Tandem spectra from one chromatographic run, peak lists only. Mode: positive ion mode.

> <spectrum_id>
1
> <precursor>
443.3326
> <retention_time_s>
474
|m/z (Th)|I(rel)|
|:---|:---|
|443.3329|100|
|125.0031|17|
|258.7444|15|
|157.1034|13|
|355.2737|13|
|412.2680|11|
|184.0749|11|
|52.0193|10|
|243.0937|10|
|347.2267|10|
|441.2389|10|
|82.9440|10|
|223.0656|9|
|350.2335|9|
|105.8683|9|
|135.0818|9|
|293.0705|8|
|199.9973|7|
//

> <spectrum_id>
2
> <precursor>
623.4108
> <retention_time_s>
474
|m/z (Th)|I(rel)|
|:---|:---|
|184.0733|100|
|185.0765|12|
|481.3463|10|
|621.4473|8|
|125.0002|5|
|321.2383|5|
|86.0974|5|
|109.0519|4|
|620.4408|4|
|326.2116|4|
|440.3458|4|
|429.1717|4|
|100.8606|4|
|295.1397|4|
|293.2032|4|
|111.1104|4|
|409.1218|4|
|98.9829|4|
//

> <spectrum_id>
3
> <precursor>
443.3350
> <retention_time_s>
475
|m/z (Th)|I(rel)|
|:---|:---|
|443.3339|100|
|184.0715|27|
|143.0132|13|
|302.0646|12|
|327.1818|12|
|244.9724|11|
|119.0809|11|
|197.0788|10|
|381.1892|10|
|146.0674|10|
|339.0523|10|
|385.9193|10|
|193.9741|9|
|295.0920|9|
|191.0175|9|
|179.1151|9|
|253.0431|9|
|109.0997|9|
//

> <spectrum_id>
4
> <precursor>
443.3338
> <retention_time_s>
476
|m/z (Th)|I(rel)|
|:---|:---|
|443.3345|100|
|98.9809|16|
|183.9654|15|
|121.0564|14|
|242.2143|14|
|135.1142|13|
|231.0569|13|
|257.1035|12|
|124.1179|11|
|80.9735|11|
|307.0913|11|
|133.1091|11|
|217.0824|11|
|149.0932|10|
|371.1499|10|
|395.1940|10|
|325.1713|10|
|96.9191|9|
//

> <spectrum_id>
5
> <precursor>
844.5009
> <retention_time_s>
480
|m/z (Th)|I(rel)|
|:---|:---|
|184.0725|100|
|313.2670|23|
|826.4443|15|
|87.0456|15|
|829.5347|14|
|142.9466|14|
|844.4996|13|
|390.3328|13|
|309.2060|12|
|195.0053|11|
|421.8566|11|
|236.0634|11|
|702.4565|11|
|825.4617|11|
|125.0009|11|
|842.4912|11|
|828.6630|11|
|245.2121|10|
//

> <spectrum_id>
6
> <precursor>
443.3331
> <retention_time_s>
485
|m/z (Th)|I(rel)|
|:---|:---|
|443.3332|100|
|104.1085|15|
|314.2598|15|
|163.0765|13|
|259.0547|11|
|109.1017|11|
|199.0735|11|
|378.2646|11|
|123.0792|10|
|324.0967|10|
|113.0993|10|
|203.0166|9|
|206.1070|9|
|290.2256|9|
|410.1558|9|
|411.1991|9|
|437.2311|9|
|201.1318|8|
//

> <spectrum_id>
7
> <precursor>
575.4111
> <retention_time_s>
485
|m/z (Th)|I(rel)|
|:---|:---|
|575.4103|100|
|169.0371|18|
|321.2295|16|
|151.0510|15|
|337.2793|15|
|445.3278|15|
|233.0767|14|
|513.3876|14|
|361.2068|14|
|255.1407|13|
|383.8951|13|
|270.2626|13|
|266.1736|12|
|177.0036|12|
|463.1888|12|
|305.1957|11|
|573.3773|11|
|402.2633|11|
//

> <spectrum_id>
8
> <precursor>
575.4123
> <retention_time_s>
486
|m/z (Th)|I(rel)|
|:---|:---|
|575.4120|100|
|573.4094|25|
|536.1364|20|
|260.1501|19|
|195.0775|18|
|444.2211|18|
|545.1585|18|
|531.1586|17|
|123.0395|16|
|219.0609|16|
|398.3708|16|
|573.4856|16|
|184.0679|15|
|112.0490|15|
|525.3107|15|
|355.2250|14|
|377.2690|14|
|573.3413|14|
//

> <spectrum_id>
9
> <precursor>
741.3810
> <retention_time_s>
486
|m/z (Th)|I(rel)|
|:---|:---|
|481.3523|100|
|482.3554|33|
|184.0721|28|
|386.1770|20|
|242.1679|14|
|365.1467|14|
|483.3614|13|
|110.9345|12|
|409.2103|11|
|389.2706|11|
|113.0640|11|
|547.4026|11|
|318.1091|11|
|385.2454|11|
|389.2964|11|
|313.2669|11|
|396.2657|11|
|114.0633|11|
//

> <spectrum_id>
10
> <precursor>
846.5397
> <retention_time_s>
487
|m/z (Th)|I(rel)|
|:---|:---|
|184.0736|100|
|377.2666|54|
|378.2730|18|
|808.0029|14|
|341.2979|13|
|185.0714|11|
|661.6133|11|
|313.2727|10|
|489.1255|10|
|477.3536|10|
|200.1070|10|
|491.2080|10|
|101.0983|9|
|142.9433|9|
|362.0991|9|
|612.2202|9|
|844.5164|8|
|437.1813|8|
//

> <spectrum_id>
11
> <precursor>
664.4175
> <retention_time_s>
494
|m/z (Th)|I(rel)|
|:---|:---|
|184.0740|100|
|185.0767|17|
|664.4089|15|
|163.0741|6|
|125.0000|5|
|275.8929|5|
|331.2249|5|
|157.1059|5|
|83.8772|5|
|355.2176|5|
|556.9972|5|
|104.1065|5|
|141.0564|4|
|661.4331|4|
|343.2453|4|
|323.1814|4|
|381.1893|4|
|171.0824|4|
//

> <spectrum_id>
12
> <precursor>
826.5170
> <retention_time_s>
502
|m/z (Th)|I(rel)|
|:---|:---|
|184.0736|100|
|826.5202|44|
|297.1960|29|
|185.0756|20|
|811.5337|20|
|184.1058|19|
|410.9818|17|
|520.3568|17|
|507.0526|16|
|290.8968|15|
|438.2088|15|
|397.2400|14|
|702.4410|14|
|461.2362|14|
|769.4659|14|
|245.1282|13|
|635.4655|13|
|315.1911|13|
//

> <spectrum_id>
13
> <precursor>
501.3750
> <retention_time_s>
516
|m/z (Th)|I(rel)|
|:---|:---|
|501.3778|100|
|499.3471|13|
|223.1787|10|
|238.1113|10|
|180.8941|9|
|140.0737|9|
|424.7771|9|
|184.0708|8|
|309.0315|8|
|373.2020|8|
|441.2978|7|
|462.2145|7|
|457.2661|7|
|110.9932|6|
|343.1940|6|
|205.1580|6|
|315.1065|6|
|441.3270|6|
//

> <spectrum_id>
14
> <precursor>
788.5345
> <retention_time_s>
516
|m/z (Th)|I(rel)|
|:---|:---|
|184.0729|100|
|185.0745|12|
|770.5010|12|
|788.5279|12|
|315.1735|10|
|786.6069|10|
|299.2042|10|
|195.1804|9|
|630.4865|9|
|117.0700|9|
|335.2094|9|
|651.4701|9|
|341.2780|9|
|193.1749|9|
|103.8552|9|
|149.9757|8|
|641.3572|8|
|186.1017|8|
//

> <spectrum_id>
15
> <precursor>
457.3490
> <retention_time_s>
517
|m/z (Th)|I(rel)|
|:---|:---|
|457.3488|100|
|213.1234|9|
|418.3203|9|
|138.1067|9|
|135.1119|8|
|309.0977|8|
|383.1829|8|
|414.6773|8|
|455.3508|8|
|135.1281|7|
|140.0831|7|
|206.9985|7|
|416.2737|7|
|126.0967|7|
|200.1971|7|
|140.0642|7|
|197.1068|7|
|329.2418|7|
//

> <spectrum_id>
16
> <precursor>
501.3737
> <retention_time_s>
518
|m/z (Th)|I(rel)|
|:---|:---|
|501.3757|100|
|499.3445|33|
|149.1636|14|
|272.3320|13|
|305.2446|13|
|379.3558|13|
|256.2565|12|
|142.9408|12|
|325.2109|12|
|465.1806|11|
|140.0689|11|
|498.3172|11|
|164.9324|10|
|455.1939|10|
|384.2148|10|
|107.9607|9|
|405.2713|9|
|461.2660|9|
//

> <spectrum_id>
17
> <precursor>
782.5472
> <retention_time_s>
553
|m/z (Th)|I(rel)|
|:---|:---|
|184.0737|100|
|782.5474|23|
|185.0782|21|
|235.2640|16|
|765.5048|14|
|152.1108|12|
|766.5232|12|
|146.9839|12|
|644.4616|11|
|225.1458|11|
|239.2382|11|
|502.3367|10|
|687.8762|10|
|416.1885|10|
|228.1504|10|
|598.5019|10|
|318.0064|10|
|613.4901|10|
//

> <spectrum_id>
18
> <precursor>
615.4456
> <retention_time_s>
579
|m/z (Th)|I(rel)|
|:---|:---|
|615.4432|100|
|117.0958|14|
|231.1297|13|
|237.1093|11|
|145.0794|11|
|311.2966|10|
|185.0862|10|
|225.0565|10|
|191.0314|10|
|230.1425|10|
|175.1338|9|
|107.9628|9|
|99.0779|9|
|314.1686|9|
|329.0905|9|
|587.3309|9|
|351.2800|9|
|395.2538|8|
//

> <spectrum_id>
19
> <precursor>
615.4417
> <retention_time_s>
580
|m/z (Th)|I(rel)|
|:---|:---|
|615.4478|100|
|189.0529|17|
|559.3785|17|
|242.0289|15|
|184.0731|15|
|115.0783|15|
|212.8189|15|
|244.1736|14|
|87.0412|14|
|186.8862|14|
|259.1317|13|
|313.2847|13|
|375.3208|12|
|378.2263|12|
|599.3291|12|
|397.1674|11|
|261.2319|11|
|393.1895|11|
//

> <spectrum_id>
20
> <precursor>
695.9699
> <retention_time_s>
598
|m/z (Th)|I(rel)|
|:---|:---|
|203.1248|100|
|229.1436|53|
|258.1615|48|
|200.1227|43|
|87.0428|38|
|190.9015|37|
|412.2765|31|
|287.1820|25|
|552.3440|23|
|175.1337|22|
|573.3861|22|
|316.7034|21|
|287.6917|21|
|204.1343|20|
|242.8398|20|
|345.7433|20|
|117.0954|20|
|240.1154|20|
//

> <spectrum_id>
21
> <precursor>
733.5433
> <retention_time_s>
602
|m/z (Th)|I(rel)|
|:---|:---|
|184.0737|100|
|733.5421|96|
|569.3422|14|
|87.0452|13|
|263.1501|13|
|190.8967|12|
|200.9515|12|
|270.9821|12|
|289.2209|12|
|359.1962|12|
|378.8255|12|
|185.0760|12|
|118.0938|11|
|184.8887|11|
|211.1459|11|
|234.1432|11|
|357.2248|11|
|157.1184|11|
//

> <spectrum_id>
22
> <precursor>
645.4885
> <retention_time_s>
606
|m/z (Th)|I(rel)|
|:---|:---|
|645.4898|100|
|363.2196|14|
|97.1032|11|
|319.2624|11|
|264.2896|11|
|100.9605|11|
|256.9601|9|
|371.1490|9|
|370.9623|9|
|543.4240|9|
|403.2048|9|
|343.1715|8|
|637.4961|8|
|390.1285|8|
|117.0785|8|
|140.0689|8|
|346.7861|8|
|374.3738|8|
//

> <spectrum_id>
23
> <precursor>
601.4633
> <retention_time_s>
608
|m/z (Th)|I(rel)|
|:---|:---|
|601.4647|100|
|87.0471|16|
|134.9872|16|
|535.6304|14|
|150.1339|13|
|167.1044|13|
|80.9485|13|
|268.0679|13|
|327.1855|12|
|467.0689|12|
|447.3312|12|
|228.1294|11|
|271.0869|11|
|115.9649|11|
|585.5494|11|
|219.1787|10|
|271.9680|10|
|227.1187|10|
//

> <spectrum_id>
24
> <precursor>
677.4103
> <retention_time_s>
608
|m/z (Th)|I(rel)|
|:---|:---|
|495.2620|100|
|551.3306|94|
|677.4102|60|
|607.3866|50|
|663.4594|46|
|608.3929|29|
|107.9710|25|
|324.1757|21|
|551.2651|21|
|117.0914|19|
|286.8088|19|
|124.0847|19|
|622.7962|19|
|439.1984|18|
|200.1633|18|
|613.5886|18|
|663.1403|18|
|131.0326|17|
//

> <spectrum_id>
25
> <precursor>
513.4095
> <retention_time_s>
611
|m/z (Th)|I(rel)|
|:---|:---|
|513.4102|100|
|511.3180|12|
|372.1732|11|
|377.7931|11|
|371.1461|11|
|137.1272|10|
|371.1844|10|
|284.8193|10|
|283.2614|9|
|237.1060|8|
|181.9569|8|
|444.8007|8|
|300.1984|8|
|379.8088|8|
|510.4958|8|
|466.2185|8|
|121.0630|7|
|209.1202|7|
//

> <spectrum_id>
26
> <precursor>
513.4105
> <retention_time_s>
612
|m/z (Th)|I(rel)|
|:---|:---|
|513.4118|100|
|256.2618|11|
|283.2615|9|
|477.8577|9|
|371.1845|9|
|244.8480|8|
|274.8110|8|
|290.8831|7|
|406.8013|7|
|329.1407|7|
|163.0030|7|
|343.8274|7|
|363.7844|7|
|426.7867|7|
|227.2085|6|
|284.2728|6|
|495.2998|6|
|275.2000|6|
//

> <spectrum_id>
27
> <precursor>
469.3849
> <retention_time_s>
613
|m/z (Th)|I(rel)|
|:---|:---|
|469.3864|100|
|179.0698|13|
|140.0736|10|
|257.1099|9|
|158.9651|8|
|57.0112|8|
|431.3859|7|
|92.8703|7|
|354.1169|7|
|383.7277|6|
|431.8856|6|
|323.1170|6|
|227.2025|6|
|467.3853|6|
|282.9503|5|
|284.8192|5|
|287.1657|5|
|200.1182|5|
//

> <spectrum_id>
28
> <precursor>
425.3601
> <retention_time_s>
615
|m/z (Th)|I(rel)|
|:---|:---|
|425.3601|100|
|269.7694|16|
|215.0196|15|
|209.1115|12|
|324.3259|11|
|310.2379|11|
|367.1931|10|
|385.1854|10|
|389.3476|10|
|249.0682|10|
|105.0680|9|
|162.1615|9|
|383.2139|9|
|218.1645|9|
|225.0443|8|
|347.3008|8|
|327.2213|8|
|180.0554|8|
//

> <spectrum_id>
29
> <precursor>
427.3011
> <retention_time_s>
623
|m/z (Th)|I(rel)|
|:---|:---|
|427.3010|100|
|386.1935|16|
|81.0683|14|
|176.9931|14|
|425.3614|14|
|303.1851|13|
|425.4930|12|
|308.1060|12|
|385.2089|12|
|424.2280|12|
|184.0706|11|
|376.4229|11|
|90.9747|11|
|359.1397|11|
|163.0005|11|
|136.0493|11|
|259.0516|11|
|139.0755|10|
//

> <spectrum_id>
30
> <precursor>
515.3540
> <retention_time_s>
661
|m/z (Th)|I(rel)|
|:---|:---|
|515.3530|100|
|513.4113|25|
|513.5143|14|
|392.2440|14|
|124.0847|13|
|347.0974|13|
|345.2223|13|
|381.8021|12|
|442.3130|12|
|469.3024|12|
|256.2566|11|
|422.0815|11|
|355.1765|11|
|242.2825|11|
|289.7926|11|
|397.2638|11|
|204.9872|10|
|135.1120|10|
//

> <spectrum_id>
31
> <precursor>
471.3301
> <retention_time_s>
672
|m/z (Th)|I(rel)|
|:---|:---|
|471.3301|100|
|197.0400|17|
|197.1098|17|
|156.8396|16|
|469.3913|16|
|134.0145|14|
|162.0453|13|
|267.1317|13|
|163.0032|13|
|406.9943|13|
|330.2095|11|
|184.8781|11|
|355.1131|11|
|121.1004|11|
|263.0473|11|
|358.2855|11|
|242.2920|10|
|238.1329|10|
//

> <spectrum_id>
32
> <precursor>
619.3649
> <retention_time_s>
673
|m/z (Th)|I(rel)|
|:---|:---|
|619.3661|100|
|617.3833|27|
|284.8128|25|
|616.5887|23|
|100.0777|15|
|165.0525|14|
|226.9451|14|
|247.0866|13|
|134.0190|12|
|315.0818|12|
|127.1481|12|
|282.0819|12|
|352.9361|12|
|590.4567|12|
|121.1550|11|
|233.1771|11|
|491.2561|11|
|341.2046|11|
//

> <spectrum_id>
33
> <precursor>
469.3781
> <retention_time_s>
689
|m/z (Th)|I(rel)|
|:---|:---|
|135.0033|100|
|401.2672|94|
|440.2873|91|
|208.8931|86|
|357.1945|77|
|96.9171|76|
|285.7089|76|
|287.1648|76|
|184.8886|74|
|148.9281|73|
|251.0454|73|
|256.9887|71|
|338.1926|71|
|438.3000|71|
|153.0487|67|
|109.1017|64|
|221.1843|64|
|352.6967|64|
//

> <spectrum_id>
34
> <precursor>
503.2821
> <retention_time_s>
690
|m/z (Th)|I(rel)|
|:---|:---|
|503.2803|100|
|501.3900|17|
|501.3104|17|
|185.0130|16|
|135.0062|15|
|414.9767|15|
|184.8887|15|
|148.9816|14|
|319.2233|14|
|133.9890|14|
|184.0625|14|
|499.4359|14|
|140.0477|14|
|192.0244|13|
|501.3572|13|
|239.0014|13|
|193.0725|13|
|233.0070|13|
//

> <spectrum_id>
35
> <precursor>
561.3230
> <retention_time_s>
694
|m/z (Th)|I(rel)|
|:---|:---|
|561.3196|100|
|559.5140|79|
|559.3887|35|
|299.1422|15|
|559.6091|15|
|555.5817|15|
|329.2961|14|
|232.2765|14|
|211.1143|13|
|416.3267|13|
|115.0932|13|
|136.0007|13|
|260.0958|13|
|176.0689|13|
|559.5761|13|
|400.1773|12|
|409.8262|12|
|559.3293|12|
//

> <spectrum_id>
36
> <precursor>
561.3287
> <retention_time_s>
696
|m/z (Th)|I(rel)|
|:---|:---|
|561.3216|100|
|559.3780|72|
|559.5165|58|
|515.3175|36|
|242.8955|24|
|516.3266|23|
|559.4433|20|
|158.9663|20|
|124.0891|18|
|559.6370|16|
|279.0851|16|
|543.5124|16|
|170.9655|16|
|493.1125|16|
|224.0912|15|
|310.3117|15|
|341.2118|15|
|458.2781|15|
//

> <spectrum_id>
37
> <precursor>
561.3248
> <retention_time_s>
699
|m/z (Th)|I(rel)|
|:---|:---|
|561.3234|100|
|559.5161|49|
|559.3773|34|
|515.3137|18|
|135.0081|13|
|260.9623|11|
|232.0949|11|
|558.5058|10|
|382.1917|10|
|500.0988|10|
|315.0114|10|
|513.4498|10|
|286.1295|10|
|298.0261|10|
|479.1889|9|
|536.3582|9|
|256.0564|9|
|259.1127|9|
//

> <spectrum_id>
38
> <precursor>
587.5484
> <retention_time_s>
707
|m/z (Th)|I(rel)|
|:---|:---|
|587.5475|100|
|216.9245|17|
|585.4724|16|
|71.8868|15|
|230.7522|15|
|138.9116|14|
|63.0358|14|
|200.8616|13|
|283.2651|13|
|226.2509|13|
|349.9141|13|
|427.2061|13|
|162.9956|12|
|216.9773|12|
|302.1410|12|
|322.1926|12|
|537.3483|12|
|160.0322|11|
//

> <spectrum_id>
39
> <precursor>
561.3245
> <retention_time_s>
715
|m/z (Th)|I(rel)|
|:---|:---|
|561.3217|100|
|559.5177|90|
|559.3774|84|
|515.3267|25|
|226.9492|23|
|189.0092|15|
|142.9491|14|
|219.0582|14|
|291.0020|14|
|299.1457|14|
|308.9267|14|
|340.9072|14|
|277.2121|13|
|559.1248|13|
|276.8680|13|
|232.8979|13|
|352.1113|13|
|175.1548|12|
//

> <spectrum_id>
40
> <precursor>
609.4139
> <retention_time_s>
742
|m/z (Th)|I(rel)|
|:---|:---|
|609.4149|100|
|107.9649|23|
|288.9404|18|
|316.1976|17|
|409.4196|17|
|200.9544|16|
|331.1924|16|
|413.1203|16|
|335.3402|16|
|80.9574|15|
|282.9004|15|
|218.9169|14|
|154.0217|13|
|309.3110|13|
|216.9478|13|
|284.8060|13|
|289.0993|13|
|607.4491|13|
//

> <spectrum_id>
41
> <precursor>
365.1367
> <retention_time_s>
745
|m/z (Th)|I(rel)|
|:---|:---|
|184.8942|100|
|158.9627|73|
|183.1818|69|
|324.3439|69|
|159.0805|67|
|99.0423|66|
|265.1112|65|
|324.3189|64|
|105.0681|61|
|166.1576|60|
|226.9510|60|
|309.1711|60|
|90.9759|55|
|247.7650|51|
|280.1521|51|
|282.0785|51|
|181.0117|44|
|363.3221|29|
//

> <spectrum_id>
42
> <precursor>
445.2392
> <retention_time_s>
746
|m/z (Th)|I(rel)|
|:---|:---|
|445.2393|100|
|399.2350|21|
|341.1848|20|
|107.9647|17|
|383.1357|15|
|331.2028|14|
|274.9194|13|
|91.9796|12|
|210.8829|12|
|405.6870|12|
|317.1664|12|
|82.9440|12|
|443.2618|12|
|175.0335|11|
|183.0820|11|
|162.9977|11|
|160.0369|11|
|357.1909|11|
//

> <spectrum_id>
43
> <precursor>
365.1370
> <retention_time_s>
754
|m/z (Th)|I(rel)|
|:---|:---|
|123.0815|100|
|95.0864|75|
|349.3151|75|
|197.1208|73|
|223.8889|68|
|109.1018|62|
|189.1294|58|
|184.1705|57|
|297.1788|56|
|158.9616|52|
|360.2218|52|
|227.9133|51|
|163.0005|48|
|252.8757|46|
|363.3146|46|
|140.0666|43|
|312.3285|43|
|117.0678|42|
//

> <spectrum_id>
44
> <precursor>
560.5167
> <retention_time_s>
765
|m/z (Th)|I(rel)|
|:---|:---|
|226.9495|100|
|560.5206|93|
|204.9843|56|
|233.9244|54|
|227.9703|53|
|288.8358|49|
|428.1595|46|
|107.9690|45|
|234.0065|44|
|313.3023|44|
|176.0583|40|
|493.3730|39|
|301.0327|39|
|429.0979|39|
|135.0057|37|
|184.8861|37|
|389.9796|37|
|402.0165|37|
//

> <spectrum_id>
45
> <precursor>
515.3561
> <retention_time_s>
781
|m/z (Th)|I(rel)|
|:---|:---|
|515.3562|100|
|369.2185|19|
|469.3173|17|
|106.9983|16|
|303.1503|16|
|336.1559|15|
|226.9509|14|
|513.4113|14|
|426.7945|14|
|256.2564|13|
|377.2022|13|
|228.2374|13|
|470.3204|13|
|431.9848|12|
|143.0157|12|
|181.0437|12|
|363.1741|12|
|284.2693|12|
//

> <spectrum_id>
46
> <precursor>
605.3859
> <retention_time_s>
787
|m/z (Th)|I(rel)|
|:---|:---|
|537.3974|100|
|603.4070|48|
|538.3975|28|
|603.4508|27|
|539.3922|16|
|539.2851|16|
|115.0292|15|
|243.2892|14|
|135.0196|13|
|457.4361|13|
|435.1972|13|
|222.1523|12|
|224.7523|12|
|469.2282|12|
|561.3879|12|
|355.2178|12|
|272.0992|11|
|343.2271|11|
//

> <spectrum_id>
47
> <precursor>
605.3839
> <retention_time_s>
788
|m/z (Th)|I(rel)|
|:---|:---|
|537.3928|100|
|603.3962|26|
|538.3959|26|
|519.8716|14|
|539.3907|13|
|209.0743|13|
|140.9856|12|
|603.4343|12|
|90.9740|11|
|329.1192|11|
|381.2903|11|
|471.2325|10|
|174.9969|9|
|476.3902|9|
|267.1607|9|
|335.2383|9|
|343.2270|9|
|556.5001|9|
//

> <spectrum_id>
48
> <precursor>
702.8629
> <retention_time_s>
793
|m/z (Th)|I(rel)|
|:---|:---|
|226.9509|100|
|362.9240|20|
|158.9648|16|
|430.9012|12|
|294.9377|11|
|227.9537|8|
|128.9790|7|
|295.9631|7|
|538.3845|7|
|359.1996|7|
|425.3174|7|
|190.0954|6|
|305.1122|6|
|226.9862|6|
|188.9788|6|
|389.2807|6|
|425.9161|6|
|595.3056|6|
//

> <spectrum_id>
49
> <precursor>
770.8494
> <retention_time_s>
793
|m/z (Th)|I(rel)|
|:---|:---|
|226.9502|100|
|430.9105|59|
|362.9253|48|
|566.7928|17|
|184.0748|16|
|627.5348|15|
|158.9631|13|
|633.7520|10|
|310.1327|10|
|341.3179|10|
|378.9026|10|
|123.1144|9|
|185.0741|9|
|242.9386|9|
|362.8254|9|
|428.8914|9|
|556.8700|9|
|521.0728|8|
//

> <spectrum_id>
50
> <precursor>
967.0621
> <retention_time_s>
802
|m/z (Th)|I(rel)|
|:---|:---|
|922.0115|100|
|923.0130|29|
|859.7979|16|
|141.0728|15|
|308.8950|15|
|641.3157|14|
|923.1393|12|
|711.8438|11|
|922.1371|11|
|606.7577|11|
|780.0318|11|
|564.0087|10|
|564.1173|10|
|522.8394|10|
|923.2179|10|
|290.8455|10|
|384.2338|10|
|825.7065|10|
//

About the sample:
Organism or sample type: Mus musculus
Instrument: maXis
Sex: female
Health: healthy
Genotype: specific pathogen free
Extract: ethanol-water (9:1)
Method: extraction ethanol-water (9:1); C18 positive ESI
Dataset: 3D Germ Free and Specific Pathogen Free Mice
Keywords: mouse
